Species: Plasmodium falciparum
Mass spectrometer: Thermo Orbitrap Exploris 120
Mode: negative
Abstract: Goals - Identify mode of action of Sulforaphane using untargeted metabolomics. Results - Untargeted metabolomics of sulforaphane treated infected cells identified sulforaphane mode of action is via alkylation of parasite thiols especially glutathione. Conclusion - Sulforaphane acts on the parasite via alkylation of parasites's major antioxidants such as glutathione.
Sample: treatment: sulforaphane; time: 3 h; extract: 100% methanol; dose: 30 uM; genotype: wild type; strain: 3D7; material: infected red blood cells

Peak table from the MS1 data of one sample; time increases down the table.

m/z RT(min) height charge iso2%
266.055 11.42 8.3e4 - -
243.087 11.42 8.0e4 - -
270.216 11.42 7.9e4 - -
169.008 11.42 6.7e4 - -
377.086 11.43 4.5e5 - -
187.061 11.43 2.2e5 - -
328.169 11.43 1.9e5 - -
365.002 11.43 9.9e4 - -
458.092 11.43 9.6e4 - -
228.965 11.43 9.5e4 - -
320.052 11.43 8.9e4 - -
215.129 11.43 8.0e4 - -
391.262 11.43 6.7e4 - -
495.042 11.45 2.8e5 - -
79.387 11.45 2.3e5 - -
159.066 11.45 2.3e5 - -
197.093 11.45 2.2e5 - -
650.139 11.45 2.1e5 - -
379.082 11.45 1.9e5 - -
415.112 11.45 1.7e5 - -
313.081 11.45 1.6e5 - -
162.982 11.45 1.5e5 - -
307.061 11.45 1.4e5 - -
317.076 11.45 1.2e5 - -
189.077 11.45 1.2e5 - -
323.054 11.45 9.8e4 - -
99.970 11.45 9.0e4 - -
382.094 11.45 7.2e4 - -
849.511 11.45 6.7e4 - -
79.609 11.45 6.6e4 - -
304.044 11.46 6.6e5 - -
171.832 11.46 3.4e5 - -
325.125 11.46 2.5e5 - -
203.020 11.46 2.0e5 - -
301.065 11.46 1.2e5 - -
471.263 11.46 1.1e5 - -
319.241 11.46 1.1e5 - -
166.023 11.46 1.0e5 - -
149.046 11.46 1.0e5 - -
183.036 11.46 8.7e4 - -
